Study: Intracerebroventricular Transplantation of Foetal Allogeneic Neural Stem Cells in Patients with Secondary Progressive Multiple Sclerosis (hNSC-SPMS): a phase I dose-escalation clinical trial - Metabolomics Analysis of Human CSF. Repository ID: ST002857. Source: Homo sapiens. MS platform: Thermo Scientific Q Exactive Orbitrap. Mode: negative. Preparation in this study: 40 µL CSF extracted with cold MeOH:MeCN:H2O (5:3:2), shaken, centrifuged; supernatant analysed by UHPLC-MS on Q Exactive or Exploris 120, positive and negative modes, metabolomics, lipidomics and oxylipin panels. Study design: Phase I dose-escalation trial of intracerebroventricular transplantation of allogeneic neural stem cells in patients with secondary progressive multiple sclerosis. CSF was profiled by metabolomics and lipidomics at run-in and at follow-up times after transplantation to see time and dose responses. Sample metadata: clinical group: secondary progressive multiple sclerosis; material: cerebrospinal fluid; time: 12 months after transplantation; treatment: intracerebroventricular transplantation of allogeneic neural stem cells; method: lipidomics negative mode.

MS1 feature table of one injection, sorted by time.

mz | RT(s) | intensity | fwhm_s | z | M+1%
148.051 | 217 | 6.6e3 | 2 | - | -
156.980 | 218 | 9.9e3 | 19 | - | -
449.098 | 218 | 9.7e3 | 6 | - | -
286.003 | 218 | 8.9e3 | 3 | - | -
140.082 | 218 | 8.1e3 | 2 | - | -
501.088 | 218 | 7.0e3 | 3 | - | -
617.483 | 219 | 5.4e4 | 15 | 1 | 56
173.092 | 219 | 2.2e4 | 83 | - | -
178.942 | 219 | 1.1e4 | 7 | - | -
272.151 | 219 | 1.1e4 | 10 | - | -
413.222 | 219 | 9.3e3 | 6 | - | -
209.085 | 219 | 8.9e3 | 5 | - | -
438.822 | 219 | 7.1e3 | 3 | - | -
485.004 | 219 | 8.7e3 | 7 | - | -
655.553 | 220 | 4.1e4 | 5 | 1 | 45
194.118 | 220 | 9.3e3 | 5 | - | -
605.447 | 220 | 2.2e4 | 9 | - | -
779.518 | 220 | 1.0e4 | 8 | - | -
468.289 | 220 | 9.7e3 | 12 | - | -
311.100 | 220 | 9.0e3 | 6 | - | -
365.267 | 221 | 1.8e4 | 63 | - | -
222.678 | 221 | 1.5e4 | 4 | - | -
347.974 | 221 | 9.0e3 | 6 | - | -
391.316 | 221 | 9.0e3 | 5 | - | -
223.376 | 221 | 2.7e4 | 4 | - | -
183.102 | 221 | 1.0e4 | 11 | - | -
232.998 | 221 | 9.3e3 | 3 | - | -
162.965 | 221 | 8.1e3 | 5 | - | -
243.135 | 221 | 8.0e3 | 2 | - | -
222.683 | 222 | 1.8e4 | 5 | - | -
223.120 | 222 | 9.4e3 | 7 | - | -
755.527 | 222 | 9.4e3 | 6 | - | -
292.204 | 222 | 8.4e3 | 8 | - | -
783.548 | 222 | 1.1e4 | 10 | - | -
702.544 | 222 | 3.6e4 | 14 | 1 | 44
265.156 | 222 | 7.8e3 | 4 | - | -
199.058 | 222 | 7.6e3 | 3 | - | -
148.051 | 223 | 9.0e3 | 4 | - | -
572.113 | 223 | 8.6e3 | 5 | - | -
673.564 | 223 | 1.5e4 | 13 | - | -
171.077 | 223 | 1.2e4 | 63 | - | -
764.535 | 223 | 1.0e4 | 3 | - | -
212.948 | 223 | 8.0e3 | 2 | - | -
688.581 | 224 | 4.5e4 | 16 | - | -
683.584 | 224 | 3.1e4 | 4 | 1 | 55
706.572 | 224 | 1.5e4 | 17 | - | -
782.547 | 224 | 1.3e4 | 14 | - | -
449.044 | 224 | 1.0e4 | 3 | - | -
233.155 | 224 | 8.6e3 | 10 | - | -
175.087 | 224 | 8.0e3 | 4 | - | -
320.997 | 224 | 7.2e3 | 3 | - | -
438.822 | 224 | 6.4e3 | 3 | - | -
701.542 | 224 | 5.8e4 | 14 | - | -
443.243 | 224 | 9.2e3 | 6 | - | -
240.161 | 224 | 8.6e3 | 3 | - | -
189.861 | 224 | 7.7e3 | 3 | - | -
511.359 | 225 | 9.0e3 | 11 | - | -
279.164 | 225 | 8.2e3 | 5 | - | -
214.108 | 225 | 8.0e3 | 5 | - | -
677.551 | 226 | 8.4e4 | 14 | 1 | 55
763.563 | 226 | 2.1e4 | 16 | - | -
448.065 | 226 | 1.0e4 | 19 | - | -
321.051 | 226 | 9.4e3 | 5 | - | -
473.219 | 226 | 8.7e3 | 11 | - | -
704.569 | 226 | 7.4e4 | 14 | 1 | 52
143.081 | 226 | 8.3e3 | 4 | - | -
764.535 | 227 | 1.1e4 | 6 | - | -
161.071 | 227 | 8.1e3 | 3 | - | -
762.564 | 227 | 4.7e4 | 15 | - | -
747.546 | 227 | 1.1e4 | 9 | - | -
644.576 | 227 | 9.0e3 | 5 | - | -
160.097 | 227 | 8.6e3 | 5 | - | -
215.093 | 227 | 8.2e3 | 11 | - | -
182.093 | 227 | 8.0e3 | 2 | - | -
243.053 | 227 | 7.0e3 | 5 | - | -
687.579 | 228 | 7.0e4 | 18 | - | -
704.599 | 228 | 3.0e4 | 15 | - | -
689.580 | 228 | 2.0e4 | 13 | - | -
845.638 | 228 | 1.5e4 | 16 | 1 | 83
273.979 | 228 | 1.0e4 | 10 | - | -
237.950 | 228 | 7.4e3 | 5 | - | -
219.114 | 228 | 7.3e3 | 4 | - | -
225.186 | 228 | 7.2e3 | 4 | - | -
209.085 | 228 | 1.2e4 | 31 | - | -
232.998 | 228 | 7.3e3 | 4 | - | -
761.561 | 229 | 7.5e4 | 16 | - | -
441.254 | 229 | 6.8e3 | 8 | - | -
286.001 | 229 | 9.9e3 | 13 | - | -
142.050 | 229 | 9.0e3 | 29 | - | -
187.133 | 230 | 9.2e3 | 9 | - | -
302.198 | 230 | 9.0e3 | 9 | - | -
148.051 | 230 | 6.7e3 | 4 | - | -
647.129 | 230 | 1.1e4 | 8 | - | -
715.611 | 230 | 1.2e5 | 16 | 1 | 52
567.007 | 230 | 1.4e4 | 15 | - | -
320.998 | 230 | 1.2e4 | 5 | - | -
485.004 | 230 | 1.1e4 | 19 | - | -
140.082 | 230 | 7.3e3 | 6 | - | -
821.648 | 231 | 1.4e4 | 17 | - | -
905.659 | 231 | 1.3e4 | 19 | - | -
185.081 | 231 | 1.1e4 | 64 | - | -
290.969 | 231 | 9.2e3 | 6 | - | -
233.155 | 231 | 7.8e3 | 3 | - | -
240.161 | 231 | 9.3e3 | 5 | - | -
270.216 | 232 | 9.6e3 | 4 | - | -
270.252 | 232 | 8.6e3 | 8 | - | -
289.033 | 232 | 7.5e3 | 6 | - | -
200.173 | 232 | 8.2e3 | 8 | - | -
391.192 | 232 | 7.3e3 | 3 | - | -
596.122 | 232 | 6.8e3 | 3 | - | -
787.674 | 232 | 3.5e4 | 19 | 1 | 39
849.669 | 232 | 1.3e4 | 18 | - | -
175.087 | 232 | 6.9e3 | 5 | - | -
743.381 | 233 | 9.4e3 | 3 | - | -
243.180 | 233 | 8.1e3 | 13 | - | -
262.156 | 233 | 1.0e4 | 4 | - | -
478.217 | 233 | 9.5e3 | 12 | - | -
956.862 | 233 | 9.5e3 | 2 | - | -
204.124 | 233 | 8.4e3 | 8 | - | -
171.066 | 233 | 8.0e3 | 3 | - | -
395.069 | 233 | 7.7e3 | 5 | - | -
848.668 | 234 | 2.0e4 | 18 | - | -
860.711 | 234 | 1.6e4 | 22 | - | -
223.376 | 234 | 1.2e4 | 7 | - | -
438.177 | 234 | 1.1e4 | 6 | - | -
454.172 | 234 | 9.4e3 | 15 | - | -
822.651 | 234 | 9.3e3 | 6 | - | -
157.907 | 234 | 8.4e3 | 11 | - | -
135.055 | 234 | 8.0e3 | 5 | - | -
472.302 | 234 | 7.2e3 | 5 | - | -
1073.846 | 234 | 6.9e3 | 3 | - | -
774.637 | 234 | 1.7e4 | 19 | - | -
403.001 | 234 | 1.5e4 | 23 | - | -
179.056 | 234 | 8.8e3 | 18 | - | -
340.204 | 234 | 8.0e3 | 3 | - | -
702.337 | 234 | 7.5e3 | 4 | - | -
823.647 | 235 | 8.9e3 | 5 | - | -
786.674 | 235 | 8.7e4 | 19 | - | -
233.155 | 235 | 7.5e3 | 3 | - | -
341.208 | 235 | 7.2e3 | 4 | - | -
615.297 | 236 | 8.3e3 | 4 | - | -
497.168 | 236 | 8.3e3 | 4 | - | -
194.118 | 236 | 7.4e3 | 3 | - | -
449.295 | 236 | 7.1e3 | 5 | - | -
773.635 | 236 | 2.5e4 | 19 | - | -
859.708 | 236 | 2.3e4 | 21 | - | -
906.661 | 236 | 1.1e4 | 16 | - | -
188.971 | 236 | 8.6e3 | 10 | - | -
169.086 | 236 | 8.1e3 | 9 | - | -
182.093 | 237 | 9.4e3 | 8 | - | -
227.973 | 237 | 7.9e3 | 4 | - | -
215.093 | 237 | 8.8e3 | 9 | - | -
214.108 | 237 | 6.9e3 | 3 | - | -
259.068 | 238 | 1.0e4 | 21 | - | -
292.026 | 238 | 1.0e4 | 3 | - | -
762.395 | 238 | 8.0e3 | 5 | - | -
171.121 | 238 | 7.5e3 | 8 | - | -
220.109 | 238 | 7.3e3 | 4 | - | -
145.086 | 238 | 1.0e4 | 42 | - | -
175.133 | 238 | 9.9e3 | 5 | - | -
1017.857 | 238 | 9.4e3 | 6 | - | -
929.768 | 238 | 8.7e3 | 9 | - | -
160.097 | 238 | 8.3e3 | 6 | - | -
605.446 | 238 | 6.6e3 | 4 | - | -
229.144 | 238 | 1.0e4 | 14 | - | -
371.157 | 238 | 9.0e3 | 22 | - | -
185.030 | 238 | 8.9e3 | 6 | - | -
226.108 | 238 | 7.4e3 | 8 | - | -
161.071 | 238 | 6.8e3 | 4 | - | -
292.062 | 239 | 1.1e4 | 34 | - | -
143.082 | 239 | 8.6e3 | 13 | - | -
223.109 | 239 | 8.5e3 | 4 | - | -
262.156 | 239 | 8.4e3 | 3 | - | -
159.077 | 239 | 1.7e4 | 74 | - | -
1028.899 | 239 | 1.1e4 | 14 | - | -
357.014 | 239 | 1.0e4 | 15 | - | -
239.159 | 240 | 7.8e3 | 8 | - | -
284.170 | 240 | 7.0e3 | 4 | - | -
357.142 | 240 | 9.7e3 | 11 | - | -
200.129 | 240 | 1.2e4 | 33 | - | -
164.963 | 240 | 9.8e3 | 10 | - | -
279.164 | 240 | 9.8e3 | 16 | - | -
373.063 | 240 | 9.3e3 | 13 | - | -
391.192 | 241 | 9.7e3 | 6 | - | -
702.337 | 241 | 8.4e3 | 2 | - | -
195.969 | 241 | 7.5e3 | 5 | - | -
243.135 | 241 | 6.9e3 | 3 | - | -
223.376 | 241 | 1.9e4 | 3 | - | -
233.155 | 241 | 8.9e3 | 2 | - | -
187.133 | 241 | 8.7e3 | 8 | - | -
448.065 | 241 | 7.5e3 | 4 | - | -
222.988 | 242 | 1.2e4 | 10 | - | -
198.124 | 242 | 1.2e4 | 7 | - | -
478.217 | 242 | 9.9e3 | 12 | - | -
340.204 | 242 | 8.4e3 | 4 | - | -
213.124 | 242 | 1.0e4 | 15 | - | -
302.198 | 242 | 8.2e3 | 4 | - | -
219.114 | 242 | 7.0e3 | 9 | - | -
207.011 | 243 | 1.8e4 | 55 | - | -
321.051 | 243 | 1.2e4 | 8 | - | -
175.087 | 243 | 7.9e3 | 15 | - | -
585.286 | 243 | 7.9e3 | 8 | - | -
253.075 | 243 | 7.1e3 | 13 | - | -
196.109 | 243 | 7.0e3 | 5 | - | -
189.979 | 243 | 4.2e4 | 68 | - | -
282.252 | 243 | 8.7e3 | 3 | - | -
221.049 | 243 | 8.4e3 | 20 | - | -
286.001 | 243 | 8.2e3 | 4 | - | -
183.102 | 244 | 1.0e4 | 27 | - | -
200.173 | 244 | 1.0e4 | 6 | - | -
481.302 | 244 | 7.6e3 | 5 | - | -
394.982 | 244 | 1.2e4 | 9 | - | -
205.159 | 244 | 1.0e4 | 15 | - | -
413.223 | 244 | 9.6e3 | 6 | - | -
195.077 | 244 | 9.2e3 | 38 | - | -
596.122 | 244 | 8.2e3 | 3 | - | -
385.173 | 244 | 7.4e3 | 5 | - | -
292.026 | 245 | 1.2e4 | 2 | - | -
178.942 | 245 | 9.4e3 | 27 | - | -
142.086 | 245 | 7.8e3 | 7 | - | -
173.081 | 245 | 1.3e4 | 50 | - | -
643.576 | 245 | 8.0e3 | 2 | - | -
184.134 | 245 | 8.5e3 | 7 | - | -
214.108 | 245 | 7.8e3 | 3 | - | -
251.140 | 245 | 7.6e3 | 7 | - | -
227.973 | 245 | 7.4e3 | 7 | - | -
220.109 | 246 | 9.7e3 | 5 | - | -
253.156 | 246 | 8.3e3 | 14 | - | -
240.124 | 246 | 7.8e3 | 3 | - | -
286.001 | 246 | 9.2e3 | 3 | - | -
341.208 | 246 | 7.7e3 | 5 | - | -
395.069 | 246 | 7.7e3 | 3 | - | -
204.124 | 246 | 7.5e3 | 9 | - | -
1073.848 | 246 | 7.5e3 | 3 | - | -
180.077 | 246 | 6.8e3 | 4 | - | -
188.082 | 247 | 9.2e3 | 6 | - | -
605.446 | 247 | 7.6e3 | 4 | - | -
231.135 | 247 | 2.6e4 | 69 | - | -
169.086 | 247 | 9.7e3 | 14 | - | -
223.109 | 247 | 8.1e3 | 6 | - | -
140.082 | 247 | 7.3e3 | 8 | - | -
441.254 | 247 | 8.9e3 | 6 | - | -
215.093 | 247 | 8.7e3 | 10 | - | -
148.051 | 247 | 8.7e3 | 6 | - | -
391.192 | 247 | 8.4e3 | 7 | - | -
198.124 | 248 | 1.0e4 | 6 | - | -
235.145 | 248 | 7.9e3 | 5 | - | -
160.061 | 248 | 7.6e3 | 4 | - | -
448.065 | 248 | 7.1e3 | 4 | - | -
188.971 | 248 | 9.5e3 | 15 | - | -
702.337 | 248 | 7.9e3 | 5 | - | -
490.254 | 248 | 7.1e3 | 7 | - | -
307.195 | 249 | 1.2e4 | 58 | - | -
321.051 | 249 | 8.7e3 | 4 | - | -
239.159 | 249 | 7.5e3 | 4 | - | -
229.144 | 249 | 1.0e4 | 27 | - | -
188.005 | 249 | 7.6e3 | 2 | - | -
272.151 | 249 | 7.4e3 | 5 | - | -
227.140 | 250 | 1.1e4 | 26 | - | -
300.044 | 250 | 9.3e3 | 10 | - | -
185.030 | 250 | 9.2e3 | 11 | - | -
131.070 | 250 | 8.6e3 | 9 | - | -
245.151 | 250 | 8.4e3 | 8 | - | -
164.963 | 250 | 8.3e3 | 11 | - | -
176.960 | 250 | 8.1e3 | 5 | - | -
219.114 | 250 | 7.4e3 | 5 | - | -
340.204 | 250 | 7.2e3 | 6 | - | -
357.142 | 250 | 1.1e4 | 10 | - | -
261.029 | 250 | 1.1e4 | 27 | - | -
449.295 | 250 | 1.0e4 | 3 | - | -
294.183 | 250 | 7.5e3 | 4 | - | -
232.965 | 251 | 2.2e4 | 46 | - | -
413.223 | 251 | 9.9e3 | 6 | - | -
194.118 | 251 | 8.4e3 | 5 | - | -
187.133 | 251 | 8.3e3 | 8 | - | -
270.216 | 251 | 9.1e3 | 15 | - | -
373.064 | 251 | 8.1e3 | 5 | - | -
226.108 | 252 | 9.8e3 | 13 | - | -
506.249 | 252 | 9.7e3 | 7 | - | -
142.086 | 252 | 8.8e3 | 7 | - | -
142.050 | 252 | 8.2e3 | 7 | - | -
188.092 | 252 | 9.4e3 | 2 | - | -
497.168 | 252 | 7.6e3 | 5 | - | -
201.113 | 252 | 7.5e3 | 6 | - | -
175.097 | 252 | 7.0e3 | 4 | - | -
187.108 | 253 | 1.1e4 | 49 | - | -
367.358 | 253 | 8.1e3 | 2 | - | -
232.998 | 253 | 6.7e3 | 2 | - | -
144.066 | 253 | 2.9e4 | 91 | - | -
220.014 | 253 | 1.4e4 | 81 | - | -
275.045 | 253 | 1.4e4 | 54 | - | -
292.026 | 254 | 1.0e4 | 5 | - | -
161.071 | 254 | 1.0e4 | 16 | - | -
270.146 | 254 | 9.8e3 | 19 | - | -
171.066 | 254 | 8.0e3 | 5 | - | -
702.543 | 254 | 7.3e3 | 4 | - | -
265.156 | 254 | 7.0e3 | 5 | - | -
954.862 | 254 | 5.3e4 | 37 | 1 | 45
743.381 | 254 | 8.6e3 | 4 | - | -
253.156 | 254 | 7.3e3 | 3 | - | -
217.119 | 255 | 1.7e4 | 43 | - | -
643.577 | 255 | 1.1e4 | 23 | - | -
762.395 | 255 | 8.4e3 | 7 | - | -
205.159 | 255 | 8.0e3 | 8 | - | -
859.709 | 255 | 9.5e3 | 5 | - | -
152.082 | 255 | 9.1e3 | 13 | - | -
524.081 | 255 | 9.0e3 | 6 | - | -
407.266 | 255 | 5.0e4 | 75 | - | -
585.286 | 255 | 8.3e3 | 12 | - | -
302.198 | 255 | 8.2e3 | 3 | - | -
395.069 | 255 | 8.2e3 | 4 | - | -
1073.847 | 256 | 9.7e3 | 9 | - | -
1016.855 | 256 | 1.3e4 | 32 | 1 | 88
306.201 | 256 | 1.3e4 | 48 | - | -
223.109 | 256 | 9.7e3 | 9 | - | -
265.947 | 256 | 8.4e3 | 3 | - | -
164.963 | 256 | 7.7e3 | 3 | - | -
471.300 | 257 | 2.4e4 | 59 | - | -
448.065 | 257 | 8.8e3 | 3 | - | -
171.066 | 257 | 8.7e3 | 2 | - | -
195.969 | 257 | 8.2e3 | 6 | - | -
179.056 | 257 | 7.8e3 | 4 | - | -
191.082 | 257 | 7.7e3 | 3 | - | -
953.859 | 257 | 6.2e4 | 38 | - | -
956.863 | 257 | 1.0e4 | 14 | - | -
270.216 | 258 | 1.0e4 | 3 | - | -
329.289 | 258 | 6.5e4 | 50 | - | -
223.376 | 258 | 1.7e4 | 8 | - | -
365.165 | 258 | 1.7e4 | 64 | - | -
511.359 | 258 | 1.4e4 | 46 | - | -
213.124 | 258 | 8.4e3 | 4 | - | -
245.984 | 258 | 7.0e3 | 5 | - | -
239.077 | 258 | 5.1e4 | 75 | - | -
281.125 | 258 | 1.8e4 | 51 | - | -
143.990 | 258 | 8.9e3 | 4 | - | -
320.991 | 258 | 8.4e3 | 3 | - | -
346.037 | 258 | 7.7e3 | 3 | - | -
226.108 | 258 | 7.6e3 | 2 | - | -
172.993 | 259 | 1.1e4 | 45 | - | -
279.164 | 259 | 9.1e3 | 11 | - | -
182.929 | 259 | 5.9e4 | 62 | - | -
206.974 | 259 | 3.7e4 | 43 | - | -
184.927 | 259 | 2.6e4 | 60 | - | -
455.165 | 259 | 1.7e4 | 20 | - | -
572.113 | 259 | 1.5e4 | 27 | - | -
330.292 | 259 | 1.3e4 | 54 | - | -
157.907 | 259 | 1.3e4 | 45 | - | -
285.271 | 259 | 1.3e4 | 39 | - | -
152.936 | 259 | 8.9e3 | 6 | - | -
501.088 | 259 | 8.7e3 | 7 | - | -
297.153 | 260 | 3.8e4 | 68 | - | -
519.297 | 260 | 1.9e4 | 49 | - | -
534.355 | 260 | 1.2e4 | 52 | - | -
1098.958 | 260 | 1.1e4 | 30 | - | -
510.365 | 260 | 1.4e4 | 44 | - | -
221.067 | 260 | 1.3e4 | 70 | - | -
408.268 | 260 | 1.2e4 | 68 | - | -
357.142 | 260 | 1.1e4 | 24 | - | -
167.834 | 260 | 9.4e3 | 3 | - | -
615.297 | 260 | 8.3e3 | 7 | - | -
305.198 | 261 | 8.3e4 | 61 | - | -
467.287 | 261 | 3.4e4 | 67 | 1 | 36
375.294 | 261 | 2.4e4 | 35 | - | -
479.256 | 261 | 1.3e4 | 61 | - | -
183.102 | 261 | 9.8e3 | 26 | - | -
391.192 | 261 | 9.8e3 | 9 | - | -
156.990 | 261 | 9.6e3 | 5 | - | -
160.097 | 261 | 8.3e3 | 7 | - | -
155.910 | 261 | 1.4e4 | 59 | - | -
292.204 | 261 | 1.3e4 | 52 | - | -
171.888 | 261 | 1.2e4 | 50 | - | -
215.129 | 261 | 9.4e3 | 12 | - | -
161.913 | 261 | 9.0e3 | 10 | - | -
203.059 | 261 | 8.1e3 | 7 | - | -
501.206 | 262 | 2.9e4 | 29 | - | -
293.180 | 262 | 2.6e4 | 60 | - | -
548.425 | 262 | 1.8e4 | 33 | - | -
1028.899 | 262 | 1.5e4 | 21 | - | -
391.317 | 262 | 1.5e4 | 41 | - | -
200.904 | 262 | 1.3e4 | 57 | - | -
672.101 | 262 | 1.0e4 | 9 | - | -
704.599 | 262 | 1.0e4 | 32 | - | -
183.930 | 262 | 9.1e3 | 7 | - | -
731.013 | 262 | 8.8e3 | 4 | - | -
449.295 | 262 | 8.6e3 | 7 | - | -
284.030 | 262 | 7.8e3 | 3 | - | -
227.108 | 262 | 4.8e4 | 72 | 1 | 19
524.112 | 262 | 2.4e4 | 30 | - | -
397.245 | 262 | 2.0e4 | 31 | - | -
425.277 | 262 | 1.7e4 | 38 | - | -
178.942 | 262 | 1.6e4 | 29 | - | -
339.200 | 263 | 4.6e4 | 66 | - | -
211.929 | 263 | 2.5e4 | 27 | - | -
205.961 | 263 | 1.8e4 | 45 | - | -
312.173 | 263 | 1.8e4 | 59 | - | -
205.090 | 263 | 1.5e4 | 63 | - | -
164.839 | 263 | 9.8e3 | 8 | - | -
207.139 | 263 | 9.5e3 | 13 | - | -
373.064 | 263 | 8.3e3 | 5 | - | -
761.391 | 263 | 1.8e4 | 45 | - | -
